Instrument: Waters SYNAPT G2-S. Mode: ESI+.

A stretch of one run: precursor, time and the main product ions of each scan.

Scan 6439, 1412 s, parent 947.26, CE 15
58.70 ... 40
70.04 ... 43
168.78 ... 53
197.96 ... 39
246.61 ... 49
251.02 ... 41
279.74 ... 61
331.97 ... 39
454.55 ... 79
465.58 ... 59
496.45 ... 55
521.08 ... 39
545.73 ... 47
586.44 ... 57
622.32 ... 80
631.15 ... 48
693.70 ... 44
703.01 ... 55
740.89 ... 97
774.74 ... 79
788.28 ... 47
807.81 ... 59
830.32 ... 47
841.36 ... 45
873.22 ... 88
903.96 ... 43
923.79 ... 45
941.95 ... 100

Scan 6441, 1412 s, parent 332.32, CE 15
58.07 ... 2
62.28 ... 2
64.48 ... 2
90.37 ... 3
91.05 ... 23
120.72 ... 2
138.95 ... 4
148.34 ... 3
166.94 ... 3
191.23 ... 3
240.26 ... 56
241.27 ... 8
280.96 ... 3
332.32 ... 100

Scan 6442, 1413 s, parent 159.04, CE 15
52.64 ... 85
54.98 ... 100
60.87 ... 49
78.00 ... 46
98.01 ... 73
115.02 ... 52
127.02 ... 79
146.71 ... 84

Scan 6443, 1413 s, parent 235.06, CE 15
63.75 ... 34
64.61 ... 72
69.44 ... 28
79.58 ... 86
87.25 ... 45
164.58 ... 31
189.67 ... 100
207.03 ... 23
235.06 ... 47

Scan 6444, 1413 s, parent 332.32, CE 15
91.05 ... 28
92.06 ... 4
138.95 ... 6
148.97 ... 3
156.96 ... 3
202.98 ... 3
240.26 ... 60
241.26 ... 9
332.32 ... 100

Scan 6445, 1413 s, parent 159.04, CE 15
71.29 ... 64
79.05 ... 60
92.36 ... 92
103.02 ... 100
116.95 ... 76
138.06 ... 68

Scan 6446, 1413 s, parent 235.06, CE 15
156.96 ... 100
166.52 ... 68
191.81 ... 88
207.49 ... 80
210.16 ... 60

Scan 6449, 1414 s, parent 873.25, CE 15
54.79 ... 40
60.63 ... 44
75.26 ... 56
106.19 ... 53
116.57 ... 48
192.28 ... 39
304.30 ... 37
374.20 ... 57
388.51 ... 44
393.19 ... 48
408.39 ... 37
417.12 ... 54
440.36 ... 43
454.28 ... 43
456.58 ... 44
503.75 ... 38
516.30 ... 45
528.96 ... 40
539.01 ... 58
540.95 ... 38
566.02 ... 54
580.98 ... 100
645.13 ... 50
715.92 ... 46
819.43 ... 38
832.21 ... 53
854.40 ... 46
873.47 ... 52

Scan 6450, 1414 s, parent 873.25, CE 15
146.19 ... 100
151.51 ... 66
156.72 ... 32
312.53 ... 29
325.76 ... 29
338.04 ... 37
359.64 ... 32
367.54 ... 33
376.33 ... 29
442.40 ... 40
465.58 ... 29
514.49 ... 28
537.76 ... 36
553.04 ... 58
559.75 ... 32
563.21 ... 40
567.24 ... 29
585.01 ... 32
589.65 ... 36
603.55 ... 48
620.92 ... 43
626.68 ... 45
646.50 ... 53
677.96 ... 28
796.42 ... 32
804.76 ... 34
839.79 ... 29
872.98 ... 54

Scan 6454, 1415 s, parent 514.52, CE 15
53.18 ... 19
62.06 ... 18
77.80 ... 12
83.92 ... 22
112.30 ... 15
124.84 ... 13
146.18 ... 13
168.34 ... 24
189.38 ... 12
200.17 ... 12
240.26 ... 19
256.88 ... 13
265.71 ... 12
266.31 ... 13
314.02 ... 14
391.36 ... 22
391.59 ... 13
412.27 ... 12
422.46 ... 20
423.47 ... 39
432.31 ... 14
442.79 ... 14
451.84 ... 12
455.71 ... 31
458.90 ... 12
489.84 ... 13
508.80 ... 14
514.52 ... 100

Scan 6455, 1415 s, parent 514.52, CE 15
185.75 ... 5
225.09 ... 5
225.51 ... 7
226.25 ... 6
230.25 ... 8
240.26 ... 18
241.27 ... 17
246.48 ... 5
267.65 ... 5
268.62 ... 13
280.03 ... 6
280.98 ... 6
282.95 ... 5
311.68 ... 6
323.32 ... 4
324.36 ... 4
325.61 ... 4
388.34 ... 4
399.95 ... 7
401.32 ... 6
422.46 ... 83
423.46 ... 9
423.47 ... 10
455.34 ... 15
465.98 ... 4
487.96 ... 7
502.89 ... 6
514.52 ... 100

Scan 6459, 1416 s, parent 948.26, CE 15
81.16 ... 54
96.82 ... 48
115.99 ... 60
122.31 ... 43
127.89 ... 50
128.59 ... 43
137.47 ... 54
176.49 ... 49
183.98 ... 54
186.88 ... 55
252.34 ... 46
354.28 ... 86
401.62 ... 49
557.29 ... 45
574.37 ... 43
607.59 ... 100
695.40 ... 45
744.35 ... 43
771.52 ... 45
807.78 ... 50
852.60 ... 49
876.24 ... 50
877.24 ... 53
891.79 ... 57
908.99 ... 45
917.61 ... 68
921.25 ... 47
948.28 ... 76

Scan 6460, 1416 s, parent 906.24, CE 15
73.05 ... 11
147.06 ... 12
148.38 ... 11
149.04 ... 11
208.03 ... 13
221.08 ... 74
222.08 ... 15
266.99 ... 16
281.04 ... 46
341.01 ... 39
341.01 ... 53
342.01 ... 19
343.01 ... 19
355.06 ... 70
356.07 ... 28
387.22 ... 13
406.11 ... 10
415.03 ... 14
429.08 ... 100
430.07 ... 36
431.08 ... 19
465.49 ... 11
503.10 ... 11
514.25 ... 11
607.56 ... 10
654.49 ... 10
894.10 ... 10
906.24 ... 46

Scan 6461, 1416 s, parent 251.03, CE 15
53.81 ... 51
60.95 ... 78
117.06 ... 45
121.13 ... 59
123.24 ... 49
126.67 ... 67
138.95 ... 100

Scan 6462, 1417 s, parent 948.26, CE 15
59.06 ... 28
136.00 ... 31
155.07 ... 32
156.88 ... 76
230.10 ... 45
230.80 ... 49
249.07 ... 38
305.04 ... 25
308.92 ... 24
334.15 ... 29
349.10 ... 25
353.47 ... 39
360.97 ... 39
401.36 ... 25
496.16 ... 30
504.33 ... 29
577.39 ... 98
581.73 ... 26
626.04 ... 52
658.63 ... 69
671.96 ... 27
774.57 ... 27
829.35 ... 34
860.84 ... 100
887.68 ... 79
917.98 ... 73
923.19 ... 35
948.28 ... 45

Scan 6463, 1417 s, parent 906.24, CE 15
147.06 ... 34
207.02 ... 17
207.04 ... 13
208.03 ... 7
221.08 ... 51
222.09 ... 10
227.20 ... 7
262.37 ... 8
266.99 ... 44
267.99 ... 7
281.04 ... 85
282.04 ... 28
324.98 ... 9
326.96 ... 12
341.01 ... 100
342.01 ... 15
343.02 ... 12
344.29 ... 8
355.06 ... 64
356.06 ... 18
356.07 ... 16
400.97 ... 21
415.03 ... 14
416.03 ... 9
429.08 ... 69
430.08 ... 28
431.08 ... 12
906.24 ... 68

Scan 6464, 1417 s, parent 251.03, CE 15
74.10 ... 87
103.35 ... 100
105.51 ... 70
109.69 ... 94
147.05 ... 82
173.00 ... 70
189.02 ... 100
209.03 ... 97
220.01 ... 61
224.15 ... 45

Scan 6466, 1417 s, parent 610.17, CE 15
61.26 ... 7
73.05 ... 15
100.37 ... 8
144.54 ... 6
147.06 ... 19
149.04 ... 6
179.43 ... 6
221.08 ... 46
222.08 ... 6
223.08 ... 11
250.96 ... 12
266.99 ... 81
267.99 ... 18
268.99 ... 9
281.05 ... 43
281.97 ... 8
282.04 ... 13
326.96 ... 6
355.06 ... 100
356.06 ... 52
357.07 ... 17
384.95 ... 7
400.97 ... 13
400.98 ... 14
405.92 ... 7
415.02 ... 6
577.11 ... 6
610.17 ... 9

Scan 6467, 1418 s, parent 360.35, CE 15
73.07 ... 2
77.04 ... 4
85.54 ... 2
91.05 ... 19
92.05 ... 2
115.25 ... 2
163.07 ... 3
163.22 ... 3
163.88 ... 2
178.12 ... 2
253.45 ... 6
259.71 ... 5
268.29 ... 44
269.30 ... 8
276.14 ... 2
279.71 ... 4
283.49 ... 9
297.91 ... 4
303.03 ... 3
303.25 ... 3
305.92 ... 2
313.78 ... 3
314.38 ... 3
319.03 ... 2
356.18 ... 3
356.84 ... 4
360.35 ... 100
360.75 ... 2

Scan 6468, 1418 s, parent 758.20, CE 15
73.05 ... 5
147.06 ... 19
207.03 ... 13
208.03 ... 5
221.08 ... 27
222.08 ... 6
266.99 ... 8
281.05 ... 100
282.05 ... 28
283.04 ... 13
324.98 ... 8
327.96 ... 4
341.01 ... 28
341.25 ... 5
342.01 ... 6
343.01 ... 5
355.06 ... 16
415.03 ... 11
416.02 ... 10
429.08 ... 24
430.08 ... 5
503.10 ... 10
504.10 ... 4
505.10 ... 6
758.20 ... 12
758.21 ... 10

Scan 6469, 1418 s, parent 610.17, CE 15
73.05 ... 10
147.06 ... 14
221.08 ... 38
222.08 ... 7
250.96 ... 4
265.01 ... 7
266.99 ... 63
267.99 ... 13
268.99 ... 6
281.04 ... 59
282.05 ... 6
283.05 ... 8
326.96 ... 6
355.06 ... 100
356.06 ... 32
357.06 ... 26
400.97 ... 20
401.98 ... 8
402.98 ... 5
415.03 ... 5
610.17 ... 10

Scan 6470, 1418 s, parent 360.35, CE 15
91.05 ... 12
92.06 ... 3
102.05 ... 6
120.09 ... 3
222.25 ... 3
268.29 ... 66
269.30 ... 25
360.35 ... 100

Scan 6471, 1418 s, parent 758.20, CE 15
73.05 ... 6
147.06 ... 23
149.04 ... 7
207.03 ... 13
221.08 ... 24
223.08 ... 5
266.99 ... 5
281.05 ... 100
282.05 ... 21
283.05 ... 21
326.96 ... 10
327.96 ... 7
341.01 ... 32
342.01 ... 12
343.01 ... 5
355.06 ... 12
382.50 ... 4
415.03 ... 6
416.03 ... 7
429.08 ... 20
430.07 ... 7
503.10 ... 11
758.20 ... 10
758.21 ... 8

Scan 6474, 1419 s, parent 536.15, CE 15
51.05 ... 11
71.47 ... 10
74.90 ... 10
76.36 ... 10
76.63 ... 10
82.46 ... 10
88.36 ... 10
127.64 ... 11
131.30 ... 12
147.06 ... 12
147.06 ... 40
207.03 ... 16
251.81 ... 15
265.01 ... 20
267.00 ... 10
269.66 ... 12
281.05 ... 100
282.05 ... 19
283.04 ... 34
292.28 ... 11
296.74 ... 15
326.96 ... 10
326.96 ... 12
374.27 ... 10
393.19 ... 12
415.02 ... 13
415.03 ... 13
495.31 ... 11

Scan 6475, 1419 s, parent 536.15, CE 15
73.05 ... 14
117.77 ... 6
147.06 ... 15
148.06 ... 8
149.04 ... 10
192.98 ... 7
207.03 ... 15
221.08 ... 10
221.08 ... 12
227.17 ... 7
248.99 ... 10
250.27 ... 6
253.14 ... 6
265.02 ... 10
269.83 ... 15
281.05 ... 100
282.04 ... 31
283.04 ... 23
326.96 ... 30
328.96 ... 8
340.24 ... 7
341.01 ... 8
341.01 ... 7
350.21 ... 8
355.07 ... 6
415.03 ... 14
433.68 ... 8
459.36 ... 6

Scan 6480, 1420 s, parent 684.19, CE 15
73.05 ... 10
147.06 ... 19
148.06 ... 6
207.03 ... 32
208.03 ... 7
209.02 ... 5
221.08 ... 17
221.08 ... 19
222.08 ... 12
266.99 ... 22
281.04 ... 14
324.98 ... 18
325.98 ... 5
326.97 ... 5
341.01 ... 100
342.01 ... 36
343.01 ... 28
355.06 ... 39
356.06 ... 14
357.06 ... 5
400.98 ... 7
401.98 ... 7
429.08 ... 62
430.08 ... 20
430.09 ... 5
431.08 ... 6
525.45 ... 5
684.19 ... 17

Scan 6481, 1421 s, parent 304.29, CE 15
54.20 ... 3
79.83 ... 20
91.05 ... 9
92.06 ... 4
120.08 ... 6
142.91 ... 6
158.13 ... 4
162.61 ... 9
171.19 ... 3
197.83 ... 3
212.23 ... 50
212.55 ... 4
216.99 ... 3
231.01 ... 4
250.98 ... 4
256.47 ... 4
265.70 ... 5
284.60 ... 3
304.18 ... 4
304.29 ... 100

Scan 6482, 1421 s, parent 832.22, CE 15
73.05 ... 11
147.06 ... 8
148.06 ... 6
207.03 ... 6
221.08 ... 44
222.08 ... 5
223.08 ... 6
266.99 ... 5
267.00 ... 6
281.04 ... 52
282.05 ... 6
283.04 ... 4
326.96 ... 11
327.98 ... 4
341.01 ... 25
342.01 ... 8
355.06 ... 100
356.06 ... 32
357.06 ... 21
400.97 ... 18
415.03 ... 8
429.08 ... 5
430.08 ... 7
436.71 ... 4
503.10 ... 5
620.57 ... 4
747.15 ... 4
832.22 ... 18

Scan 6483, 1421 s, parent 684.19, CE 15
73.05 ... 27
147.06 ... 32
207.03 ... 26
208.03 ... 5
221.08 ... 36
222.08 ... 5
223.08 ... 8
225.04 ... 7
266.99 ... 35
268.00 ... 8
268.99 ... 5
281.04 ... 28
282.04 ... 7
324.98 ... 8
325.98 ... 10
341.01 ... 100
342.00 ... 8
342.01 ... 35
343.01 ... 23
355.06 ... 42
356.07 ... 16
357.06 ... 6
400.98 ... 15
429.08 ... 54
430.08 ... 35
431.08 ... 9
433.08 ... 4
684.19 ... 34

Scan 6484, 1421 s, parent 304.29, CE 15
58.06 ... 8
78.99 ... 7
91.05 ... 32
112.99 ... 12
115.97 ... 8
126.75 ... 17
146.35 ... 6
149.31 ... 7
150.91 ... 18
154.82 ... 15
156.96 ... 17
160.99 ... 6
170.40 ... 7
212.23 ... 62
212.45 ... 8
212.67 ... 11
213.24 ... 20
250.98 ... 7
286.14 ... 9
304.29 ... 100
304.30 ... 23

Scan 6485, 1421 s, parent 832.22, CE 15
73.05 ... 16
147.06 ... 14
207.03 ... 15
208.03 ... 4
221.08 ... 51
233.46 ... 7
267.00 ... 15
267.99 ... 8
268.99 ... 5
281.04 ... 83
282.05 ... 14
283.04 ... 11
295.10 ... 4
326.96 ... 18
341.01 ... 14
341.02 ... 5
342.01 ... 7
343.01 ... 6
355.06 ... 100
356.06 ... 34
357.06 ... 6
400.97 ... 9
415.03 ... 22
416.03 ... 5
429.08 ... 17
430.08 ... 5
755.52 ... 4
832.23 ... 14

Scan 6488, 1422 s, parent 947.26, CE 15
56.45 ... 100
64.98 ... 68
73.54 ... 62
95.53 ... 72
103.19 ... 61
152.19 ... 62
173.42 ... 69
254.45 ... 62
260.78 ... 82
265.58 ... 68
404.39 ... 59
406.27 ... 64
414.51 ... 71
475.55 ... 59
494.66 ... 90
595.14 ... 58
621.86 ... 57
683.35 ... 64
738.73 ... 64
792.74 ... 76
792.90 ... 62
831.46 ... 58
841.80 ... 63
841.88 ... 61
854.44 ... 59
935.76 ... 56
945.35 ... 65
947.26 ... 67

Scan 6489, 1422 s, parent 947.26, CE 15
110.42 ... 40
173.81 ... 37
235.13 ... 32
244.19 ... 33
393.89 ... 50
397.51 ... 41
418.69 ... 32
440.26 ... 60
461.05 ... 32
505.04 ... 35
511.38 ... 36
515.05 ... 34
521.13 ... 68
544.89 ... 32
561.28 ... 42
586.23 ... 35
594.87 ... 48
597.52 ... 85
630.58 ... 32
651.19 ... 34
666.33 ... 32
721.76 ... 34
775.20 ... 32
793.78 ... 99
839.30 ... 48
889.33 ... 35
897.91 ... 100
932.77 ... 35

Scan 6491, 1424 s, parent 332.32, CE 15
89.79 ... 4
91.05 ... 27
92.06 ... 4
94.60 ... 3
138.95 ... 7
228.27 ... 4
240.26 ... 84
241.26 ... 5
241.27 ... 13
332.32 ... 100

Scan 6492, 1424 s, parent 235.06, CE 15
51.26 ... 58
59.63 ... 100
69.03 ... 48
74.38 ... 30
74.53 ... 77
104.08 ... 38
135.46 ... 54
139.55 ... 48
149.84 ... 42
152.12 ... 52
152.36 ... 50
154.72 ... 60
154.79 ... 36
164.25 ... 32
167.19 ... 38
174.98 ... 38
190.97 ... 46
193.14 ... 44
198.13 ... 40
225.38 ... 44
235.06 ... 60

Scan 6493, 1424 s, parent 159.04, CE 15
98.25 ... 100
103.02 ... 35
109.60 ... 33
128.44 ... 29
159.05 ... 50

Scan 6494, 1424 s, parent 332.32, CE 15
91.05 ... 29
138.95 ... 3
240.26 ... 55
241.26 ... 7
332.32 ... 100

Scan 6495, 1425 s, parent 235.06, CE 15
66.12 ... 49
152.89 ... 100
174.99 ... 49
235.06 ... 100

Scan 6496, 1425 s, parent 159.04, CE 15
101.87 ... 38
103.02 ... 34
113.00 ... 64
141.04 ... 86
159.04 ... 100

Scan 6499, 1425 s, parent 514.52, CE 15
50.02 ... 8
70.63 ... 9
89.18 ... 10
93.21 ... 9
103.85 ... 12
108.18 ... 9
154.00 ... 8
154.27 ... 8
190.10 ... 10
239.30 ... 10
240.26 ... 22
241.69 ... 11
260.08 ... 12
328.70 ... 8
330.43 ... 11
371.35 ... 8
387.14 ... 9
391.83 ... 10
403.74 ... 9
422.46 ... 41
422.47 ... 13
423.47 ... 12
451.91 ... 11
458.59 ... 8
460.00 ... 10
465.80 ... 11
493.47 ... 10
514.52 ... 100

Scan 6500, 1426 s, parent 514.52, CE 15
91.05 ... 6
119.03 ... 6
156.95 ... 6
175.30 ... 6
191.91 ... 4
213.24 ... 4
234.19 ... 5
240.26 ... 20
240.27 ... 5
241.27 ... 9
250.82 ... 4
268.29 ... 4
337.76 ... 12
342.86 ... 5
358.04 ... 4
389.54 ... 3
406.08 ... 3
419.50 ... 4
422.45 ... 15
422.46 ... 20
423.46 ... 16
423.48 ... 4
485.33 ... 4
487.53 ... 4
498.34 ... 4
502.29 ... 6
508.69 ... 7
514.52 ... 100

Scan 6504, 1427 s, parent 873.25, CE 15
73.37 ... 67
84.69 ... 52
90.22 ... 54
97.24 ... 76
126.79 ... 59
136.60 ... 58
155.53 ... 61
163.20 ... 52
253.41 ... 64
263.11 ... 65
337.01 ... 61
447.89 ... 56
451.96 ... 67
489.69 ... 71
504.01 ... 52
531.58 ... 65
540.63 ... 63
573.47 ... 56
589.47 ... 80
623.07 ... 52
651.69 ... 54
680.19 ... 64
745.83 ... 67
761.64 ... 57
774.37 ... 100
805.96 ... 59
831.18 ... 89
863.95 ... 72

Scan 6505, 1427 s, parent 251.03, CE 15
69.97 ... 23
71.17 ... 28
83.40 ... 100
93.40 ... 33
117.03 ... 29
118.63 ... 20
120.41 ... 33
129.55 ... 96
164.57 ... 39
172.33 ... 20
192.85 ... 26
196.08 ... 35
199.59 ... 22
224.31 ... 45
237.56 ... 26
244.68 ... 39

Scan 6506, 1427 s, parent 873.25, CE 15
85.29 ... 46
251.03 ... 46
252.97 ... 43
325.02 ... 45
336.05 ... 40
339.04 ... 57
340.52 ... 52
401.69 ... 84
418.55 ... 45
474.53 ... 39
500.04 ... 61
503.26 ... 81
527.54 ... 58
559.27 ... 66
573.47 ... 49
585.95 ... 40
604.24 ... 100
609.92 ... 40
610.45 ... 49
663.30 ... 51
741.98 ... 49
748.41 ... 49
793.64 ... 51
836.38 ... 61
841.51 ... 40
848.30 ... 46
853.19 ... 69
859.41 ... 46

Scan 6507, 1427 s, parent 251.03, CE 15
51.21 ... 89
82.77 ... 54
122.10 ... 58
179.47 ... 100
192.98 ... 92
205.76 ... 58
207.18 ... 77

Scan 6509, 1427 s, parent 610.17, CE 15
60.97 ... 4
61.95 ... 4
73.05 ... 12
147.06 ... 23
151.44 ... 5
221.08 ... 37
248.98 ... 6
250.96 ... 5
265.01 ... 5
265.01 ... 5
266.99 ... 50
268.00 ... 10
268.99 ... 20
281.04 ... 36
282.05 ... 13
285.00 ... 5
326.96 ... 6
326.96 ... 5
355.06 ... 100
356.06 ... 31
357.06 ... 21
400.97 ... 29
401.98 ... 6
497.98 ... 5
524.60 ... 7
579.72 ... 6
610.16 ... 8
610.17 ... 5

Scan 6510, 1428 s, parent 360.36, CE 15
58.06 ... 2
65.04 ... 2
78.18 ... 9
78.65 ... 2
84.01 ... 3
87.74 ... 4
91.05 ... 9
91.05 ... 13
92.06 ... 5
96.93 ... 4
160.16 ... 2
176.60 ... 3
177.34 ... 2
185.77 ... 2
230.80 ... 2
238.01 ... 2
245.37 ... 5
252.10 ... 2
268.29 ... 45
268.41 ... 3
269.30 ... 7
270.30 ... 3
282.98 ... 2
293.08 ... 3
294.85 ... 5
296.34 ... 2
353.57 ... 3
360.35 ... 100

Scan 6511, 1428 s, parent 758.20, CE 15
73.05 ... 9
147.06 ... 11
147.07 ... 5
207.03 ... 11
221.08 ... 28
267.00 ... 10
281.05 ... 100
282.04 ... 32
283.04 ... 17
324.98 ... 5
326.96 ... 17
327.96 ... 4
341.01 ... 36
342.01 ... 21
343.01 ... 5
355.06 ... 17
356.06 ... 11
382.86 ... 5
415.03 ... 15
416.02 ... 4
429.08 ... 17
430.08 ... 8
431.08 ... 9
503.10 ... 18
504.10 ... 5
505.09 ... 9
758.21 ... 25

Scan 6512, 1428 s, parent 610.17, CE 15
73.05 ... 6
147.06 ... 23
207.03 ... 9
221.08 ... 12
221.08 ... 39
222.08 ... 7
265.01 ... 8
266.99 ... 51
267.99 ... 8
268.00 ... 13
268.99 ... 7
281.05 ... 43
282.04 ... 13
283.04 ... 8
326.96 ... 18
355.06 ... 100
356.06 ... 25
357.06 ... 28
358.06 ... 7
358.07 ... 4
400.97 ... 20
401.98 ... 10
415.03 ... 8
417.03 ... 5
581.24 ... 4
610.17 ... 13

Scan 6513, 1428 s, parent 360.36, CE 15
89.26 ... 2
91.05 ... 13
155.09 ... 3
159.05 ... 2
173.16 ... 5
183.10 ... 2
190.96 ... 2
213.08 ... 2
218.99 ... 3
235.41 ... 1
240.26 ... 1
252.68 ... 2
254.88 ... 2
268.29 ... 31
268.56 ... 1
268.79 ... 4
269.29 ... 5
269.30 ... 5
273.55 ... 10
276.99 ... 2
279.13 ... 2
307.80 ... 2
318.12 ... 1
320.15 ... 2
332.20 ... 3
360.19 ... 2
360.36 ... 100

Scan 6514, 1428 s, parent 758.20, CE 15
73.05 ... 7
147.06 ... 21
207.03 ... 19
221.08 ... 18
222.08 ... 9
266.99 ... 13
267.99 ... 6
273.68 ... 4
281.05 ... 100
282.05 ... 24
283.05 ... 16
324.98 ... 6
326.96 ... 10
326.97 ... 4
341.01 ... 40
342.00 ... 7
342.02 ... 11
355.06 ... 22
356.07 ... 6
415.03 ... 22
416.03 ... 6
417.02 ... 5
429.08 ... 11
430.08 ... 6
503.09 ... 8
503.10 ... 6
504.09 ... 8
758.20 ... 21
